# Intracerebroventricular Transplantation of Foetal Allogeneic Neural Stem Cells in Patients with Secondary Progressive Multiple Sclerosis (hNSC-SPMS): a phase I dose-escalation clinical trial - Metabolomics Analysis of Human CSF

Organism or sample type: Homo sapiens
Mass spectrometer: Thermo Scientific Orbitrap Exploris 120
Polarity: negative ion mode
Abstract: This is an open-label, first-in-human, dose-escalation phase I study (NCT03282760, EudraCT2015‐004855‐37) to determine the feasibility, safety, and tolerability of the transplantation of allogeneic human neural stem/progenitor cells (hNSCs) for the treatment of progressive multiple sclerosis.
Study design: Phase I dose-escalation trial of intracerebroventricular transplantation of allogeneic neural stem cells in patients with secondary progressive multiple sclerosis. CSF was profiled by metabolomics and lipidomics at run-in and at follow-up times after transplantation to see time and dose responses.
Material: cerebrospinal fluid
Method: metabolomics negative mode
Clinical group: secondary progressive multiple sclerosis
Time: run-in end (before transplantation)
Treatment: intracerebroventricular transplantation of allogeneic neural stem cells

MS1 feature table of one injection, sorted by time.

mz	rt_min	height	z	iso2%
390.0939	2.44	1.2e5	-	-
507.1215	2.44	1.1e5	-	-
298.0508	2.44	8.1e5	-	-
300.0256	2.44	5.7e5	-	-
781.0945	2.44	5.2e5	1	96
533.3520	2.44	3.6e5	-	-
317.0548	2.44	3.3e5	-	-
611.3837	2.44	2.5e5	-	-
655.0684	2.44	2.1e5	-	-
160.9374	2.44	2.1e5	-	-
321.0627	2.44	1.3e5	-	-
579.0641	2.45	1.2e6	-	-
604.0860	2.45	1.1e6	-	-
573.0909	2.45	9.7e5	1	43
601.1116	2.45	7.1e5	-	-
241.0390	2.45	5.6e5	-	-
421.3090	2.45	5.4e5	-	-
316.0571	2.45	3.5e5	-	-
282.9951	2.45	2.2e5	-	-
954.1229	2.45	1.4e5	-	-
483.0410	2.45	3.8e5	-	-
92.0255	2.45	2.7e5	-	-
822.1164	2.45	1.9e5	1	-
523.0621	2.46	1.2e6	1	25
509.1009	2.46	9.6e5	-	-
523.1163	2.46	8.2e5	-	-
503.0654	2.46	6.5e5	-	-
445.0848	2.46	5.9e5	-	-
302.0052	2.46	5.4e5	-	-
228.9661	2.46	5.2e5	-	-
525.1129	2.46	2.8e5	-	-
731.0667	2.46	1.1e6	1	45
407.2570	2.46	1.1e6	-	-
445.3535	2.46	8.8e5	1	-
857.0928	2.46	4.8e5	1	80
409.2541	2.46	3.7e5	-	-
433.0121	2.46	3.2e5	1	-
953.1224	2.46	2.0e5	-	-
804.5755	2.46	1.3e5	-	-
224.8035	2.46	8.7e4	-	-
529.4659	2.46	6.6e5	-	-
673.5628	2.46	2.2e5	-	-
883.3496	2.46	1.9e5	-	-
598.0814	2.46	1.7e5	-	-
128.0353	2.46	1.2e5	-	-
121.0295	2.46	1.1e5	-	-
539.3260	2.46	7.2e4	-	-
299.2592	2.47	4.8e5	-	-
136.8632	2.47	4.5e5	-	-
93.0206	2.47	1.6e5	-	-
340.2032	2.47	1.1e5	-	-
830.5917	2.47	1.0e5	-	-
143.0350	2.47	6.8e4	-	-
430.1029	2.48	2.1e5	-	-
126.9050	2.48	6.5e5	-	-
559.0387	2.48	6.1e5	1	-
787.0516	2.48	2.5e5	-	-
660.0275	2.48	2.2e5	-	-
352.2065	2.48	1.3e5	-	-
521.1371	2.48	1.0e5	-	-
126.9359	2.48	9.8e4	-	-
945.1827	2.48	9.7e4	-	-
143.0714	2.48	6.5e4	-	-
427.0674	2.49	7.0e5	1	-
316.0568	2.49	4.2e5	-	-
371.0659	2.49	3.8e5	1	-
317.0546	2.49	2.5e5	-	-
357.0682	2.49	2.1e5	1	-
785.0533	2.49	2.1e5	1	-
525.2013	2.49	1.7e5	-	-
307.1944	2.49	1.6e5	-	-
562.0357	2.49	1.4e5	1	-
817.1586	2.49	1.3e5	1	-
467.1235	2.49	1.2e5	-	-
693.3017	2.49	1.0e5	-	-
588.3417	2.49	9.0e4	-	-
157.1234	2.49	8.2e4	-	-
881.0828	2.49	7.4e4	-	-
367.2697	2.49	7.2e4	-	-
140.9862	2.49	6.9e4	-	-
403.3063	2.49	6.8e4	-	-
450.0929	2.49	5.7e5	1	16
375.0245	2.49	4.0e5	-	-
463.1131	2.49	3.0e5	-	-
775.2015	2.49	2.4e5	-	-
776.2022	2.49	2.0e5	1	-
599.0605	2.49	1.8e5	-	-
594.3756	2.49	1.6e5	-	-
391.0909	2.49	1.4e5	-	-
477.1288	2.49	1.0e5	-	-
391.2889	2.49	1.0e5	-	-
835.1685	2.49	9.7e4	-	-
467.2321	2.49	9.1e4	-	-
571.1116	2.49	8.8e4	-	-
443.2593	2.49	8.7e4	-	-
361.2781	2.49	8.5e4	-	-
902.5219	2.49	8.0e4	-	-
597.0979	2.49	7.9e4	-	-
226.0108	2.49	6.7e4	-	-
377.2903	2.50	1.9e5	-	-
306.1968	2.50	1.6e5	-	-
269.2122	2.50	1.5e5	-	-
157.0871	2.50	7.8e4	-	-
820.1372	2.50	7.1e4	-	-
291.2001	2.50	6.5e4	-	-
376.2974	2.50	1.3e6	1	-
366.2225	2.50	4.4e5	-	-
271.2279	2.50	3.0e5	-	-
166.9937	2.50	2.5e5	-	-
367.2154	2.50	2.4e5	-	-
869.6106	2.50	1.1e5	-	-
377.0215	2.50	8.3e4	-	-
820.5628	2.50	8.1e4	-	-
147.9466	2.50	7.7e4	-	-
854.5918	2.50	6.9e4	-	-
357.0138	2.50	1.1e6	1	14
493.0695	2.50	9.6e5	1	23
167.0382	2.50	8.4e5	-	-
445.0847	2.50	6.3e5	1	-
648.1278	2.50	5.1e5	1	16
343.1710	2.50	4.3e5	1	-
579.1248	2.50	3.8e5	1	-
487.0343	2.50	3.4e5	1	-
451.0573	2.50	2.4e5	-	-
411.1696	2.50	1.5e5	-	-
275.0364	2.50	1.4e5	-	-
161.9136	2.50	1.2e5	-	-
171.1390	2.50	1.2e5	-	-
293.1793	2.50	1.1e5	-	-
876.5062	2.50	1.1e5	1	-
512.0565	2.50	1.1e5	-	-
565.1092	2.50	1.1e5	-	-
944.1848	2.50	1.0e5	-	-
535.1347	2.50	7.7e4	-	-
509.0276	2.50	7.5e4	-	-
156.9124	2.50	7.3e4	-	-
537.0959	2.50	7.2e4	-	-
376.0238	2.50	6.6e4	-	-
510.0598	2.51	4.4e5	-	-
561.0356	2.51	3.5e5	-	-
256.2364	2.51	1.5e5	-	-
613.0756	2.51	1.3e5	1	-
112.9551	2.51	1.0e5	-	-
259.1191	2.51	3.0e5	-	-
537.1143	2.51	1.8e5	1	-
385.1460	2.51	1.7e5	-	-
723.1081	2.51	1.7e5	1	81
115.0037	2.51	1.1e5	-	-
513.0877	2.51	9.0e4	-	-
673.0790	2.51	8.7e4	-	-
389.0766	2.51	8.1e4	-	-
255.0878	2.51	7.6e4	-	-
341.1740	2.52	1.2e6	1	-
263.2016	2.52	7.8e5	-	-
555.4815	2.52	7.0e5	1	-
669.1205	2.52	3.2e5	1	41
593.4973	2.52	2.3e5	-	-
349.0552	2.52	2.1e5	-	-
299.2017	2.52	2.0e5	-	-
672.1493	2.52	2.0e5	1	41
277.1297	2.52	1.8e5	-	-
531.3910	2.52	1.5e5	-	-
377.2983	2.52	1.4e5	-	-
600.1100	2.52	1.4e5	1	-
629.4973	2.52	1.2e5	-	-
281.2487	2.52	1.2e5	-	-
709.0557	2.52	1.2e5	-	-
794.5470	2.52	1.1e5	-	-
593.1223	2.52	1.1e5	-	-
351.0522	2.52	1.0e5	-	-
806.1044	2.52	9.2e4	-	-
485.2711	2.52	8.3e4	-	-
367.2224	2.52	8.0e4	-	-
277.0333	2.52	6.7e4	-	-
597.0812	2.52	5.5e5	1	36
89.0244	2.52	5.5e5	-	-
633.0576	2.52	3.8e5	1	62
221.1215	2.52	3.2e5	-	-
573.0909	2.52	2.8e5	1	58
705.0973	2.52	2.5e5	1	87
536.3808	2.52	2.2e5	-	-
470.2611	2.52	1.7e5	-	-
321.1740	2.52	1.0e5	-	-
535.4127	2.52	9.2e4	-	-
946.1819	2.52	7.7e4	-	-
134.8947	2.53	9.7e5	-	-
351.2028	2.53	6.5e5	-	-
804.1064	2.53	2.3e5	-	-
88.0040	2.53	1.5e5	-	-
520.3936	2.53	1.4e5	-	-
159.0663	2.53	7.7e4	-	-
241.0721	2.53	6.4e4	-	-
809.0436	2.53	6.0e4	-	-
312.1721	2.53	2.1e5	-	-
587.3394	2.53	1.7e5	-	-
393.1047	2.53	1.1e5	-	-
426.1872	2.53	1.0e5	-	-
284.2676	2.53	9.0e4	-	-
551.3626	2.53	8.9e4	-	-
474.3882	2.53	8.4e4	-	-
405.3045	2.53	8.3e4	-	-
677.5499	2.53	7.8e4	-	-
732.1163	2.53	7.8e4	-	-
142.0203	2.53	7.5e4	-	-
94.9808	2.54	1.4e5	-	-
596.1021	2.54	1.4e5	1	-
113.9890	2.54	8.7e4	-	-
451.2915	2.54	7.9e4	-	-
353.1999	2.54	7.7e4	-	-
526.2027	2.54	6.5e4	-	-
227.0149	2.54	6.3e4	-	-
575.0703	2.54	1.3e6	1	53
347.2439	2.54	1.2e6	-	-
659.0814	2.54	5.4e5	1	-
602.0891	2.54	4.7e5	-	-
662.0559	2.54	3.3e5	1	-
368.2656	2.54	2.5e5	-	-
645.0661	2.54	2.1e5	-	-
417.3221	2.54	1.7e5	-	-
329.2882	2.54	1.4e5	-	-
149.0609	2.54	8.0e4	-	-
662.0780	2.54	6.5e4	-	-
557.0596	2.55	1.2e6	1	54
567.0883	2.55	1.1e6	1	26
213.1860	2.55	1.0e6	1	-
315.0578	2.55	3.8e5	-	-
543.4814	2.55	2.9e5	-	-
805.1044	2.55	1.7e5	-	-
539.0936	2.55	1.3e5	-	-
469.2926	2.55	1.1e5	-	-
954.1229	2.55	1.1e5	-	-
403.3248	2.55	1.0e5	-	-
687.5781	2.55	1.0e5	-	-
309.0836	2.55	9.8e4	-	-
298.1564	2.55	8.6e4	-	-
285.0832	2.55	8.5e4	-	-
427.1820	2.55	6.9e4	-	-
133.9918	2.55	6.8e4	-	-
659.0271	2.55	3.9e5	1	-
449.2945	2.55	2.4e5	-	-
575.1749	2.55	1.9e5	-	-
418.3439	2.55	1.8e5	-	-
434.1026	2.55	1.6e5	-	-
116.9724	2.55	1.1e5	-	-
248.5817	2.55	1.0e5	-	-
227.2017	2.55	8.7e4	-	-
933.1286	2.55	8.5e4	-	-
537.3831	2.55	8.2e4	-	-
649.0890	2.55	7.1e5	1	72
510.0596	2.55	7.0e5	1	25
487.0340	2.55	6.0e5	-	-
525.0585	2.55	4.1e5	-	-
785.0537	2.55	2.2e5	1	100
676.1081	2.55	1.6e5	-	-
677.1086	2.55	1.2e5	-	-
134.0473	2.55	1.1e5	-	-
71.0139	2.55	7.9e4	-	-
226.0072	2.56	4.5e5	-	-
227.0045	2.56	3.0e5	-	-
731.0662	2.56	2.8e5	1	35
451.0575	2.56	2.0e5	-	-
326.1877	2.56	1.8e5	-	-
537.0958	2.56	1.6e5	-	-
723.1083	2.56	1.5e5	-	-
553.1092	2.57	1.1e6	-	-
671.0449	2.57	5.1e5	-	-
377.0038	2.57	3.1e5	-	-
555.1062	2.57	2.9e5	-	-
509.0644	2.57	2.3e5	-	-
725.0874	2.57	1.3e6	1	67
285.0652	2.57	1.1e6	-	-
91.0211	2.57	1.1e6	-	-
226.0616	2.57	9.6e5	-	-
211.0464	2.57	9.3e5	-	-
118.9328	2.57	7.7e5	-	-
151.0065	2.57	6.6e5	-	-
321.0628	2.57	6.2e5	-	-
299.0989	2.57	4.9e5	-	-
99.9257	2.57	4.1e5	-	-
375.0419	2.57	3.5e5	-	-
365.1642	2.57	2.4e5	-	-
433.0664	2.57	2.4e5	-	-
143.9914	2.57	2.4e5	-	-
161.0456	2.57	2.3e5	-	-
92.0217	2.57	2.0e5	-	-
180.0337	2.57	1.9e5	-	-
817.1575	2.57	1.7e5	-	-
128.0353	2.57	1.5e5	-	-
150.0091	2.58	1.1e6	-	-
300.0255	2.58	9.8e5	-	-
227.0218	2.58	6.6e5	-	-
74.9900	2.58	6.2e5	-	-
74.9908	2.58	3.8e5	-	-
359.0475	2.58	3.4e5	-	-
729.0843	2.58	3.2e5	-	-
617.4822	2.58	2.6e5	-	-
112.9992	2.58	2.5e5	-	-
588.3416	2.58	2.5e5	-	-
369.1408	2.58	2.1e5	-	-
117.9323	2.58	2.7e5	-	-
93.0205	2.58	1.8e5	-	-
873.1616	2.59	7.1e5	-	-
519.3906	2.59	6.9e5	-	-
929.1327	2.59	6.6e5	1	82
543.4816	2.59	6.0e5	-	-
445.2390	2.59	4.5e5	-	-
297.2435	2.59	4.4e5	-	-
593.3731	2.59	3.4e5	-	-
611.3836	2.59	3.1e5	-	-
473.3852	2.59	3.1e5	-	-
898.1840	2.59	2.8e5	-	-
585.5286	2.59	2.6e5	-	-
309.1741	2.59	2.1e5	-	-
78.9189	2.59	5.3e5	-	-
595.1017	2.59	4.0e5	-	-
587.3394	2.59	3.8e5	-	-
896.1849	2.59	3.5e5	-	-
596.1017	2.59	3.0e5	-	-
275.0543	2.59	2.9e5	-	-
120.0316	2.59	3.1e5	-	-
794.5465	2.59	1.5e5	-	-
135.8948	2.59	1.1e5	-	-
729.1781	2.59	8.9e4	-	-
933.1291	2.60	1.9e5	-	-
669.1750	2.60	1.4e5	-	-
609.1539	2.60	1.3e5	-	-
646.1313	2.60	1.1e5	-	-
418.3256	2.60	8.0e4	-	-
367.2154	2.60	1.2e5	-	-
956.1513	2.60	1.2e5	1	-
579.0705	2.60	1.1e5	-	-
943.1843	2.60	1.0e5	-	-
513.0877	2.61	1.1e6	1	61
537.1321	2.61	6.9e5	1	-
519.1036	2.61	5.0e5	-	-
387.0608	2.61	4.6e5	-	-
248.0799	2.61	4.4e5	-	-
804.1067	2.61	3.2e5	-	-
719.1493	2.61	2.8e5	1	70
366.2223	2.61	2.2e5	-	-
301.0233	2.61	2.1e5	-	-
709.0559	2.61	1.7e5	-	-
306.2010	2.61	1.2e5	-	-
673.0788	2.61	1.0e5	-	-
127.8973	2.61	8.6e4	-	-
411.1697	2.61	7.7e4	-	-
655.0827	2.61	7.1e4	-	-
85.0295	2.61	6.1e4	-	-
573.0909	2.61	1.3e6	1	68
477.1112	2.61	4.1e5	-	-
600.1098	2.61	3.6e5	1	29
655.4217	2.61	2.7e5	-	-
577.0848	2.61	1.9e5	-	-
349.0552	2.61	1.7e5	-	-
787.0512	2.61	1.1e5	-	-
846.6185	2.61	1.1e5	-	-
953.1763	2.61	9.7e4	-	-
655.0498	2.61	9.6e4	-	-
128.9330	2.61	8.2e4	-	-
275.0364	2.61	8.1e4	-	-
508.0860	2.61	6.6e4	-	-
611.3291	2.61	6.4e4	-	-
71.0139	2.61	6.1e4	-	-
647.1098	2.62	1.3e6	1	60
389.0765	2.62	6.4e5	-	-
357.0137	2.62	6.2e5	1	-
298.0464	2.62	4.7e5	-	-
674.1285	2.62	3.4e5	1	-
617.1048	2.62	2.6e5	-	-
417.3221	2.62	1.8e5	-	-
535.0986	2.62	1.3e5	-	-
392.0191	2.62	1.2e5	-	-
672.0457	2.62	1.1e5	-	-
391.0732	2.62	9.4e4	-	-
723.1076	2.62	7.8e4	-	-
451.0579	2.62	7.5e4	-	-
893.1560	2.62	1.2e6	-	-
449.0436	2.62	4.7e5	1	27
167.0201	2.62	2.3e5	-	-
277.2174	2.62	1.9e5	-	-
581.1042	2.62	1.9e5	-	-
357.0503	2.62	1.5e5	-	-
958.1515	2.62	7.9e4	-	-
792.1425	2.63	2.5e5	-	-
425.0710	2.63	2.3e5	-	-
367.2699	2.63	7.4e4	-	-
110.9758	2.63	6.3e4	-	-
725.0871	2.63	1.2e6	1	78
616.1049	2.63	5.8e5	-	-
391.0195	2.63	5.3e5	-	-
676.1080	2.63	3.8e5	1	38
553.1091	2.63	3.2e5	1	39
377.0037	2.63	2.0e5	-	-
618.1016	2.63	1.8e5	-	-
318.9798	2.63	9.1e4	-	-
509.0644	2.63	8.7e4	-	-
794.1412	2.63	7.4e4	-	-
809.0432	2.63	6.8e4	-	-
895.1545	2.64	9.5e5	1	26
803.1065	2.64	4.5e5	-	-
